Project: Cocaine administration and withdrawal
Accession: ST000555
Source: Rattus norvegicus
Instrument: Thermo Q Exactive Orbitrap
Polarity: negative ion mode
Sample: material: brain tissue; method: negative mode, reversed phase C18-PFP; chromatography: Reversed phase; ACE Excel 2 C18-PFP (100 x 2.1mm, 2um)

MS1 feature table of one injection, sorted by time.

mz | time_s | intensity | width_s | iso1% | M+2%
436.3 | 254 | 5.5e3 | 4 | - | -
414.4 | 254 | 2.4e4 | 3 | - | -
334.9 | 255 | 5.6e3 | 6 | - | -
417.3 | 255 | 8.4e3 | 2 | - | -
413.2 | 256 | 1.1e4 | 3 | - | -
348.2 | 256 | 5.4e3 | 2 | - | -
215.2 | 257 | 6.2e3 | 3 | - | -
281.2 | 257 | 1.7e4 | 5 | 21 | -
431.3 | 257 | 1.5e4 | 2 | 33 | -
393.2 | 257 | 1.2e4 | 3 | - | -
253.1 | 257 | 5.9e3 | 2 | - | -
434.1 | 258 | 1.0e4 | 4 | 47 | -
274.1 | 258 | 6.3e3 | 5 | - | -
549.4 | 259 | 3.2e4 | 2 | 40 | 15
571.4 | 259 | 8.7e3 | 1 | 41 | -
502.2 | 259 | 6.3e3 | 2 | 48 | -
347.3 | 259 | 1.1e4 | 2 | - | -
471.3 | 259 | 7.4e3 | 3 | - | -
299.1 | 260 | 7.2e3 | 2 | - | -
487.4 | 260 | 1.5e4 | 2 | 28 | -
404.4 | 260 | 5.6e3 | 2 | - | -
420.0 | 260 | 5.5e3 | 2 | - | -
395.3 | 260 | 2.6e4 | 2 | 21 | -
314.1 | 260 | 9.5e3 | 3 | - | -
356.7 | 260 | 8.9e3 | 15 | - | -
397.3 | 260 | 8.8e3 | 2 | - | -
334.5 | 260 | 6.3e3 | 5 | - | -
423.3 | 261 | 1.2e4 | 2 | 36 | -
410.2 | 261 | 9.0e3 | 5 | - | -
414.3 | 261 | 8.4e3 | 3 | - | -
559.2 | 261 | 5.8e3 | 3 | - | -
329.3 | 262 | 5.7e3 | 4 | - | -
226.2 | 262 | 1.4e4 | 2 | - | -
351.2 | 262 | 1.0e4 | 3 | - | -
252.0 | 262 | 9.8e3 | 4 | - | -
227.2 | 262 | 9.6e3 | 6 | - | -
342.1 | 262 | 8.1e3 | 2 | - | -
745.8 | 262 | 6.9e3 | 3 | - | -
373.1 | 262 | 5.5e3 | 7 | - | -
497.2 | 263 | 6.5e3 | 2 | - | -
993.0 | 264 | 1.0e4 | 2 | - | -
615.3 | 264 | 9.2e3 | 2 | 32 | -
365.2 | 264 | 7.5e3 | 2 | - | -
637.3 | 264 | 6.3e3 | 3 | 58 | -
720.6 | 264 | 5.9e3 | 4 | - | -
391.0 | 264 | 2.3e4 | 2 | - | -
413.2 | 264 | 1.5e4 | 2 | - | -
206.2 | 264 | 9.0e3 | 4 | - | -
496.7 | 264 | 8.1e3 | 3 | 41 | -
945.5 | 264 | 7.1e3 | 3 | - | -
438.3 | 264 | 6.5e3 | 6 | - | -
431.3 | 264 | 5.7e3 | 2 | - | -
331.2 | 265 | 2.4e4 | 2 | 29 | -
297.2 | 265 | 1.9e4 | 2 | 17 | -
395.3 | 266 | 3.5e4 | 2 | 19 | -
346.1 | 266 | 9.0e3 | 2 | - | -
459.2 | 266 | 8.4e3 | 2 | - | -
955.3 | 266 | 2.2e4 | 3 | 27 | -
581.2 | 267 | 1.3e4 | 4 | 58 | -
188.2 | 267 | 5.5e3 | 3 | - | -
493.2 | 268 | 2.2e4 | 2 | 26 | -
235.2 | 268 | 1.4e4 | 2 | - | -
466.3 | 268 | 1.2e4 | 2 | 46 | -
154.2 | 268 | 1.1e4 | 2 | - | -
304.2 | 268 | 1.0e4 | 2 | - | -
187.1 | 268 | 7.1e3 | 2 | - | -
415.2 | 268 | 6.7e3 | 5 | - | -
550.2 | 268 | 5.9e3 | 3 | - | -
239.1 | 268 | 9.5e3 | 2 | - | -
338.3 | 268 | 5.9e3 | 3 | - | -
355.2 | 269 | 1.4e4 | 2 | - | -
447.3 | 270 | 7.0e3 | 2 | - | -
795.7 | 270 | 5.8e3 | 3 | - | -
493.3 | 271 | 3.1e4 | 2 | 36 | 10
882.9 | 271 | 1.4e4 | 3 | - | -
528.3 | 271 | 8.0e3 | 3 | - | -
550.4 | 271 | 6.2e3 | 2 | - | -
449.3 | 271 | 5.5e3 | 2 | - | -
235.2 | 271 | 2.3e4 | 2 | - | -
515.3 | 271 | 2.1e4 | 2 | 27 | 19
598.8 | 271 | 9.3e3 | 2 | - | -
621.2 | 271 | 7.0e3 | 3 | - | -
529.3 | 271 | 6.6e3 | 2 | - | -
166.2 | 272 | 2.2e4 | 2 | - | -
424.3 | 272 | 1.9e4 | 2 | - | -
438.8 | 272 | 1.6e4 | 3 | 33 | -
355.2 | 272 | 2.6e4 | 2 | - | -
461.2 | 272 | 8.2e3 | 2 | - | -
392.4 | 272 | 6.7e3 | 6 | - | -
444.3 | 273 | 2.3e4 | 2 | 39 | 23
145.0 | 273 | 1.4e4 | 66 | - | -
367.2 | 273 | 9.5e3 | 3 | - | -
847.8 | 273 | 7.1e3 | 4 | 33 | -
466.3 | 273 | 6.9e3 | 2 | - | -
281.2 | 273 | 5.9e3 | 3 | - | -
312.4 | 273 | 5.8e3 | 6 | - | -
440.8 | 273 | 5.5e3 | 3 | - | -
244.1 | 273 | 6.6e3 | 2 | - | -
341.2 | 274 | 2.9e4 | 2 | 23 | -
436.3 | 274 | 9.1e3 | 2 | - | -
425.1 | 274 | 9.1e3 | 3 | - | -
174.3 | 274 | 9.9e3 | 2 | - | -
736.4 | 274 | 5.4e3 | 2 | - | -
211.1 | 275 | 2.1e4 | 2 | - | -
450.3 | 275 | 6.4e3 | 3 | - | -
397.3 | 275 | 2.5e4 | 2 | 20 | 16
215.2 | 275 | 1.1e4 | 2 | - | -
554.3 | 275 | 7.7e3 | 2 | - | -
307.2 | 275 | 1.3e4 | 3 | 35 | -
403.3 | 275 | 9.1e3 | 2 | 35 | -
272.8 | 275 | 7.5e3 | 11 | - | -
212.1 | 275 | 6.3e3 | 3 | - | -
383.2 | 276 | 5.4e3 | 2 | - | -
334.6 | 276 | 9.7e3 | 5 | - | -
476.3 | 276 | 7.3e3 | 2 | - | -
262.1 | 277 | 2.1e4 | 2 | - | -
452.3 | 277 | 1.6e4 | 6 | - | -
899.1 | 277 | 1.3e4 | 2 | 26 | -
423.2 | 277 | 8.4e3 | 2 | - | -
264.2 | 277 | 8.4e3 | 2 | - | -
497.2 | 277 | 6.2e3 | 2 | - | -
770.3 | 277 | 5.5e3 | 3 | - | -
474.3 | 277 | 1.0e4 | 6 | - | -
366.2 | 277 | 9.0e3 | 8 | - | -
475.3 | 277 | 6.1e3 | 7 | - | -
419.2 | 277 | 5.6e3 | 7 | - | -
239.2 | 278 | 3.9e4 | 2 | 16 | -
557.8 | 278 | 6.6e3 | 7 | - | -
297.2 | 278 | 6.5e3 | 2 | - | -
278.3 | 278 | 6.4e3 | 2 | - | -
621.5 | 278 | 3.0e4 | 2 | 40 | 10
424.3 | 278 | 1.0e4 | 4 | - | -
446.3 | 278 | 7.8e3 | 4 | - | -
291.1 | 278 | 6.8e3 | 4 | - | -
310.3 | 278 | 6.3e3 | 2 | - | -
376.3 | 279 | 6.3e3 | 3 | - | -
586.9 | 279 | 3.6e4 | 2 | - | -
609.4 | 279 | 2.3e4 | 3 | 45 | -
398.8 | 279 | 1.7e4 | 2 | - | -
416.4 | 279 | 1.0e4 | 3 | - | -
463.4 | 279 | 9.2e3 | 2 | - | -
504.8 | 279 | 8.5e3 | 3 | - | -
631.1 | 279 | 8.5e3 | 2 | 47 | -
421.1 | 279 | 8.5e3 | 2 | - | -
236.1 | 279 | 7.0e3 | 2 | - | -
652.9 | 279 | 6.6e3 | 5 | - | -
633.2 | 279 | 5.6e3 | 2 | - | -
299.3 | 280 | 3.1e4 | 2 | 17 | -
627.0 | 280 | 1.4e4 | 2 | 39 | -
649.2 | 280 | 1.3e4 | 2 | 36 | -
338.3 | 280 | 7.7e3 | 6 | - | -
755.8 | 280 | 6.9e3 | 2 | - | -
606.2 | 280 | 6.7e3 | 5 | - | -
671.3 | 280 | 6.5e3 | 2 | 63 | -
391.2 | 280 | 6.2e3 | 2 | - | -
830.1 | 280 | 5.9e3 | 4 | - | -
757.4 | 280 | 5.4e3 | 4 | - | -
416.9 | 280 | 3.4e4 | 1 | 28 | -
439.2 | 280 | 2.5e4 | 1 | - | -
667.3 | 280 | 2.0e4 | 2 | 57 | 27
689.4 | 280 | 2.0e4 | 2 | 38 | -
645.1 | 280 | 1.4e4 | 1 | 37 | -
373.2 | 280 | 7.1e3 | 2 | - | -
626.4 | 280 | 6.7e3 | 3 | - | -
629.1 | 280 | 6.3e3 | 4 | 48 | -
523.1 | 280 | 5.7e3 | 4 | - | -
470.2 | 280 | 5.6e3 | 3 | - | -
795.4 | 280 | 5.6e3 | 1 | - | -
499.4 | 280 | 5.5e3 | 5 | - | -
241.3 | 281 | 2.3e4 | 2 | - | -
375.1 | 281 | 1.0e4 | 2 | - | -
786.7 | 281 | 5.4e3 | 4 | - | -
388.3 | 281 | 8.9e3 | 3 | - | -
593.1 | 281 | 7.1e3 | 3 | - | -
498.4 | 281 | 6.3e3 | 6 | - | -
334.7 | 282 | 1.3e4 | 3 | - | -
269.1 | 282 | 6.0e3 | 2 | - | -
364.2 | 283 | 2.1e4 | 3 | 33 | -
253.2 | 283 | 1.2e4 | 2 | 29 | -
167.0 | 283 | 1.1e4 | 11 | - | -
862.0 | 283 | 5.7e3 | 3 | - | -
448.2 | 283 | 5.5e3 | 2 | - | -
348.4 | 283 | 5.5e3 | 4 | - | -
272.7 | 283 | 9.6e3 | 7 | - | -
441.2 | 283 | 8.5e3 | 4 | - | -
492.2 | 283 | 6.1e3 | 4 | - | -
339.2 | 284 | 2.7e4 | 2 | 33 | -
188.2 | 284 | 2.3e4 | 2 | - | -
271.2 | 284 | 2.2e4 | 2 | - | -
315.2 | 284 | 1.0e4 | 4 | - | -
505.2 | 284 | 1.0e4 | 2 | - | -
589.0 | 284 | 7.0e3 | 4 | - | -
399.2 | 284 | 3.2e4 | 2 | 24 | 26
283.2 | 284 | 9.2e3 | 3 | - | -
483.0 | 284 | 8.4e3 | 3 | - | -
487.7 | 284 | 7.4e3 | 4 | - | -
482.5 | 284 | 7.3e3 | 3 | - | -
588.5 | 284 | 6.2e3 | 3 | - | -
440.5 | 285 | 1.2e4 | 7 | - | -
206.9 | 285 | 5.8e3 | 6 | - | -
